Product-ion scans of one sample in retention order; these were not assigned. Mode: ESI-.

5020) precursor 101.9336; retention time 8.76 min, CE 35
{"peakList": [[52.733, 100], [53.204, 88], [56.901, 85], [65.815, 87], [83.679, 84], [94.786, 92]]}

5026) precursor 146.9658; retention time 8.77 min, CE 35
{"peakList": [[61.988, 100], [102.932, 8]]}

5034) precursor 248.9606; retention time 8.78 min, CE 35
{"peakList": [[79.957, 5], [112.985, 100]]}

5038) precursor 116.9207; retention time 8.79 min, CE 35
{"peakList": [[73.029, 5], [99.925, 100]]}

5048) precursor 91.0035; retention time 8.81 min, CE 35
{"peakList": [[51.332, 97], [54.667, 88], [56.050, 96], [64.287, 90], [74.156, 100], [77.048, 94], [86.300, 93]]}

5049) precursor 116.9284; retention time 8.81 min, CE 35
{"peakList": [[73.029, 4], [99.925, 100], [116.928, 79]]}

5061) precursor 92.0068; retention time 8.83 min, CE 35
{"peakList": [[50.960, 93], [55.037, 89], [65.679, 100]]}

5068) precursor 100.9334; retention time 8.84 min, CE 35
{"peakList": [[50.746, 16], [58.507, 16], [63.761, 17], [83.930, 40], [100.933, 100]]}

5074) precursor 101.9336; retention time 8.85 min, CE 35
{"peakList": [[52.085, 77], [52.459, 81], [52.531, 76], [61.721, 94], [62.548, 79], [68.293, 82], [70.793, 95], [79.388, 81], [82.279, 79], [85.487, 80], [96.092, 90], [99.675, 88], [101.934, 100]]}

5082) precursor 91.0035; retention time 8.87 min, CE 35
{"peakList": [[50.160, 83], [61.087, 89], [63.142, 95], [64.025, 100], [73.068, 94], [73.363, 82]]}

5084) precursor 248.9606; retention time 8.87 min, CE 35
{"peakList": [[68.995, 35], [79.957, 4], [112.985, 100]]}

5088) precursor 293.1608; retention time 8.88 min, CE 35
{"peakList": [[63.025, 33], [67.004, 40], [72.914, 32], [79.957, 53], [89.024, 100], [96.960, 54], [111.127, 44], [112.906, 36], [112.911, 43], [149.045, 38], [233.057, 62]]}

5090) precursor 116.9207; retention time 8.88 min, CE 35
{"peakList": [[73.029, 5], [99.925, 100], [100.926, 5]]}

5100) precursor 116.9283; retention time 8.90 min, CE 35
{"peakList": [[73.029, 4], [99.925, 100], [100.925, 4], [116.928, 75]]}

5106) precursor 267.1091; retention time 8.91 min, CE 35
{"peakList": [[79.957, 16], [100.933, 8], [121.033, 4], [165.004, 8], [180.999, 9], [207.051, 100], [225.062, 6], [249.098, 5], [267.109, 6]]}

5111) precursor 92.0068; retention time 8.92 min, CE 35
{"peakList": [[50.538, 92], [51.021, 88], [51.231, 83], [52.230, 100], [52.542, 79], [57.507, 79], [58.523, 86], [60.125, 92], [63.283, 82], [81.931, 89], [85.113, 96], [86.236, 83]]}

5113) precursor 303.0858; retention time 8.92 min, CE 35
{"peakList": [[57.002, 43], [79.957, 59], [96.960, 100], [130.077, 41], [145.931, 59], [152.005, 51], [171.147, 47], [189.790, 46], [206.759, 48], [207.051, 83]]}

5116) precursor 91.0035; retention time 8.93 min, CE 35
{"peakList": [[56.372, 84], [59.709, 90], [61.345, 86], [71.667, 81], [75.099, 100], [75.606, 80], [76.570, 78], [78.218, 83]]}

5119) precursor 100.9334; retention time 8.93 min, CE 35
{"peakList": [[51.930, 20], [83.931, 64], [100.933, 100]]}

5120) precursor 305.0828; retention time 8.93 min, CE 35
{"peakList": [[118.966, 25], [146.961, 72], [174.956, 100], [207.050, 13], [272.054, 11]]}

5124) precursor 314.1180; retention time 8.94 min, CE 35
{"peakList": [[165.004, 4], [180.999, 6], [181.998, 5], [207.051, 74], [208.051, 100], [226.063, 4], [250.099, 6], [267.108, 6], [268.109, 18]]}

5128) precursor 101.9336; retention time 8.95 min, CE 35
{"peakList": [[51.560, 72], [57.844, 73], [59.401, 80], [63.463, 88], [64.771, 80], [64.799, 65], [65.152, 70], [77.946, 81], [82.337, 71], [101.933, 100]]}

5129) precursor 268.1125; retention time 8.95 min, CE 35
{"peakList": [[66.002, 12], [79.957, 45], [147.815, 11], [179.039, 12], [207.051, 53], [208.052, 100]]}

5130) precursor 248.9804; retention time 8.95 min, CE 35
{"peakList": [[68.995, 28], [84.990, 4], [112.985, 100]]}

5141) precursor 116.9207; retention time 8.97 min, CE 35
{"peakList": [[99.925, 100]]}

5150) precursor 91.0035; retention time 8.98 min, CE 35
{"peakList": [[51.494, 76], [54.335, 77], [60.916, 82], [61.272, 86], [70.078, 86], [70.915, 100]]}

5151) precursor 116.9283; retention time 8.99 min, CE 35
{"peakList": [[99.925, 100], [116.928, 80]]}

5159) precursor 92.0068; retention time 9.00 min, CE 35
{"peakList": [[51.567, 100], [61.986, 98], [85.699, 91], [90.278, 81]]}

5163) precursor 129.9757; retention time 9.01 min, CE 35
{"peakList": [[61.988, 100], [100.933, 11]]}

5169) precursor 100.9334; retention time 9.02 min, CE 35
{"peakList": [[81.606, 15], [83.931, 38], [100.933, 100]]}

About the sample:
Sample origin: Homo sapiens
Mass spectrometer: Thermo Fusion Tribrid Orbitrap
Clinical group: ulcerative colitis
Treatment: after FMT-AID
Material: colon biopsy
This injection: sample source: Biopsy; chromatography: Reversed phase; ACQUITY UPLC CSH C18 (100 x 1 mm, 1.7 um); factor: Post-FMT
Title: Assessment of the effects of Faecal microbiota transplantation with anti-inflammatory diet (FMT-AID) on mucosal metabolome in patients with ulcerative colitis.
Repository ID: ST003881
